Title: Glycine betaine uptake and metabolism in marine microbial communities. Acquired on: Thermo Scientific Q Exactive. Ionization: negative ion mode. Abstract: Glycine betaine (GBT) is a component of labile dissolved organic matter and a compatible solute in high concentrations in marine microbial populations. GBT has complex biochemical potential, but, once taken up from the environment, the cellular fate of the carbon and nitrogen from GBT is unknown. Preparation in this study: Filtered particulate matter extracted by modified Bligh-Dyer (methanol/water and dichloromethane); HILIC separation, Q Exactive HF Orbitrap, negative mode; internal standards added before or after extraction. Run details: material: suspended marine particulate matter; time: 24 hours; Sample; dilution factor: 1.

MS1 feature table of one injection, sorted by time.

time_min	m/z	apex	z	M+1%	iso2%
6.22	123.9010	9.5e4	-	-	-
6.24	114.9350	5.8e5	-	-	-
6.24	138.0187	1.6e5	-	-	-
6.24	239.1127	7.3e4	-	-	-
6.25	227.9111	1.8e5	-	-	-
6.25	101.0233	9.9e4	-	-	-
6.29	88.0028	9.8e4	-	-	-
6.30	60.8696	8.9e5	-	-	-
6.30	60.9791	2.3e5	-	-	-
6.33	126.9970	8.5e5	-	-	-
6.35	120.0556	6.9e5	-	-	-
6.35	105.0446	5.6e5	-	-	-
6.35	134.0350	4.6e5	-	-	-
6.35	122.0348	3.2e5	-	-	-
6.35	119.0603	2.5e5	-	-	-
6.35	79.9561	1.7e5	-	-	-
6.41	121.0508	6.3e5	-	-	-
6.41	157.0115	9.0e4	-	-	-
6.42	128.0342	1.1e5	-	-	-
6.46	135.9441	4.3e5	-	-	-
6.46	190.0729	2.1e5	-	-	-
6.46	174.0776	1.7e5	-	-	-
6.47	114.9350	4.7e5	-	-	-
6.47	61.0267	2.9e5	-	-	-
6.47	325.1842	1.3e5	-	-	-
6.49	146.9724	1.4e5	-	-	-
6.49	311.1690	1.3e5	-	-	-
6.49	100.0028	9.2e4	-	-	-
6.50	82.0398	9.7e5	-	-	-
6.50	133.0509	7.6e5	-	-	-
6.50	130.0400	7.5e5	-	-	-
6.50	171.0668	7.4e5	-	-	-
6.50	131.0353	7.3e5	-	-	-
6.50	159.0667	6.1e5	-	-	-
6.50	118.0399	6.1e5	-	-	-
6.50	163.0617	6.0e5	-	-	-
6.50	136.0505	5.9e5	-	-	-
6.50	186.0779	5.9e5	-	-	-
6.50	157.0511	5.4e5	-	-	-
6.50	134.0350	4.7e5	-	-	-
6.50	175.0618	4.4e5	-	-	-
6.50	144.0557	4.3e5	-	-	-
6.50	147.0666	4.2e5	-	-	-
6.50	172.0621	3.9e5	-	-	-
6.50	198.0779	3.7e5	-	-	-
6.50	110.0348	3.7e5	-	-	-
6.50	162.0664	3.6e5	-	-	-
6.50	90.0085	3.5e5	-	-	-
6.50	111.0552	3.5e5	-	-	-
6.50	146.0714	3.4e5	-	-	-
6.50	213.0885	3.3e5	-	-	-
6.50	177.0773	3.3e5	-	-	-
6.50	189.0774	3.1e5	-	-	-
6.50	162.0776	3.0e5	-	-	-
6.50	183.0669	2.8e5	-	-	-
6.50	161.0824	2.8e5	-	-	-
6.50	173.0824	2.7e5	-	-	-
6.50	225.0891	2.7e5	-	-	-
6.50	135.0665	2.6e5	-	-	-
6.50	138.0662	2.5e5	-	-	-
6.50	96.0555	2.4e5	-	-	-
6.50	134.0713	2.4e5	-	-	-
6.50	187.0619	2.3e5	-	-	-
6.50	239.1059	2.3e5	-	-	-
6.50	116.0242	2.2e5	-	-	-
6.50	202.0730	2.1e5	-	-	-
6.50	191.0934	2.0e5	-	-	-
6.50	210.0782	2.0e5	-	-	-
6.50	93.0082	1.7e5	-	-	-
6.50	125.9937	1.5e5	-	-	-
6.50	146.0350	1.5e5	-	-	-
6.52	92.0242	7.8e5	-	-	-
6.52	65.0133	7.1e5	-	-	-
6.52	150.0663	5.2e5	-	-	-
6.52	148.0507	4.9e5	-	-	-
6.52	82.0286	4.5e5	-	-	-
6.52	149.0458	2.0e5	-	-	-
6.52	108.0554	2.0e5	-	-	-
6.53	114.9350	5.4e5	-	-	-
6.53	96.9588	1.6e5	-	-	-
6.53	141.0005	1.1e5	-	-	-
6.55	61.0028	3.3e5	-	-	-
6.56	117.9276	1.4e5	-	-	-
6.56	90.9702	1.2e5	-	-	-
6.58	237.1242	5.0e5	-	-	-
6.59	115.0389	1.2e5	-	-	-
6.59	87.0075	8.7e4	-	-	-
6.61	172.9571	1.3e5	-	-	-
6.63	194.9052	1.8e5	-	-	-
6.63	239.1398	1.5e5	-	-	-
6.63	272.9723	1.2e5	-	-	-
6.64	126.9861	3.4e5	-	-	-
6.64	129.0911	1.7e5	-	-	-
6.66	60.8695	5.1e5	-	-	-
6.66	123.9009	1.3e5	-	-	-
6.66	79.9561	1.1e5	-	-	-
6.67	132.0557	9.4e5	-	-	-
6.67	171.0667	3.7e5	-	-	-
6.69	96.9762	1.4e5	-	-	-
6.70	209.9687	1.1e5	-	-	-
6.70	87.0188	7.8e4	-	-	-
6.72	61.0011	8.9e5	-	-	-
6.72	61.0174	6.5e5	-	-	-
6.72	60.9799	4.2e5	-	-	-
6.72	164.0344	1.9e5	-	-	-
6.72	325.1844	1.1e5	-	-	-
6.73	60.8695	6.6e5	-	-	-
6.73	126.9970	6.1e5	-	-	-
6.73	117.9276	1.2e5	-	-	-
6.75	61.0272	3.2e5	-	-	-
6.77	124.0506	2.0e5	-	-	-
6.77	88.0027	1.5e5	-	-	-
6.77	100.0392	1.0e5	-	-	-
6.78	61.9982	2.7e5	-	-	-
6.78	213.0728	1.8e5	-	-	-
6.80	96.9686	1.3e5	-	-	-
6.81	220.7666	1.7e5	-	-	-
6.88	120.0556	7.7e5	-	-	-
6.88	91.0290	6.8e5	-	-	-
6.88	130.0400	5.7e5	-	-	-
6.88	131.0353	5.3e5	-	-	-
6.88	171.0669	5.0e5	-	-	-
6.88	133.0509	4.5e5	-	-	-
6.88	159.0668	3.3e5	-	-	-
6.88	186.0779	3.0e5	-	-	-
6.88	175.0617	2.6e5	-	-	-
6.88	162.0664	2.4e5	-	-	-
6.88	146.0714	2.3e5	-	-	-
6.88	198.0779	2.2e5	-	-	-
6.88	189.0776	2.1e5	-	-	-
6.88	173.0825	2.1e5	-	-	-
6.88	165.0774	9.7e4	-	-	-
6.89	178.8472	1.3e5	-	-	-
6.91	144.0557	1.8e5	-	-	-
6.92	114.9351	5.4e5	-	-	-
6.92	311.1685	1.2e5	-	-	-
6.92	356.8758	1.1e5	-	-	-
6.94	163.0616	2.6e5	-	-	-
6.94	122.0348	2.3e5	-	-	-
6.94	110.0348	2.1e5	-	-	-
6.94	61.0097	1.5e5	-	-	-
6.94	92.0494	1.2e5	-	-	-
6.94	111.0189	9.5e4	-	-	-
6.96	224.7625	3.0e5	-	-	-
6.96	162.8401	2.3e5	-	-	-
6.97	227.9086	1.9e5	-	-	-
6.97	220.8938	1.1e5	-	-	-
6.99	158.8441	2.4e5	-	-	-
7.00	214.0808	2.1e5	-	-	-
7.02	65.0133	5.8e5	-	-	-
7.02	65.9972	2.5e5	-	-	-
7.04	305.6793	8.8e5	-	-	-
7.04	61.0032	3.1e5	-	-	-
7.04	358.8739	8.1e4	-	-	-
7.07	61.0167	9.5e5	-	-	-
7.10	128.0342	5.0e5	-	-	-
7.10	61.0174	4.6e5	-	-	-
7.10	221.8954	2.8e5	-	-	-
7.10	213.0727	1.8e5	-	-	-
7.12	392.8193	3.7e5	-	-	-
7.12	167.8507	3.1e5	-	-	-
7.12	169.8488	3.0e5	-	-	-
7.12	390.8214	2.3e5	-	-	-
7.12	61.9912	1.5e5	-	-	-
7.13	219.8974	1.6e5	-	-	-
7.13	227.9092	1.6e5	-	-	-
7.15	61.0041	2.1e5	-	-	-
7.15	260.7407	2.1e5	-	-	-
7.17	145.0509	5.6e5	-	-	-
7.17	301.8888	1.1e5	-	-	-
7.20	220.8938	9.6e4	-	-	-
7.21	264.7366	6.1e5	-	-	-
7.21	262.7385	5.4e5	-	-	-
7.21	160.8421	4.0e5	-	-	-
7.21	61.9982	2.5e5	-	-	-
7.21	266.7343	2.3e5	-	-	-
7.21	61.0065	1.7e5	-	-	-
7.21	208.0610	1.2e5	-	-	-
7.23	61.1144	8.4e5	-	-	-
7.23	60.8696	7.8e5	-	-	-
7.23	394.8174	1.4e5	-	-	-
7.24	102.0548	1.5e5	-	-	-
7.26	65.0133	9.9e5	-	-	-
7.26	91.0290	9.7e5	-	-	-
7.26	82.0398	9.4e5	-	-	-
7.26	92.0242	8.5e5	-	-	-
7.26	120.0556	7.3e5	-	-	-
7.26	145.0509	7.1e5	-	-	-
7.26	121.0508	6.7e5	-	-	-
7.26	136.0505	6.0e5	-	-	-
7.26	148.0506	5.4e5	-	-	-
7.26	131.0353	5.4e5	-	-	-
7.26	163.0616	5.3e5	-	-	-
7.26	171.0668	5.2e5	-	-	-
7.26	105.0446	4.9e5	-	-	-
7.26	130.0400	4.8e5	-	-	-
7.26	82.0286	4.4e5	-	-	-
7.26	133.0510	4.2e5	-	-	-
7.26	157.0510	4.2e5	-	-	-
7.26	134.0349	4.1e5	-	-	-
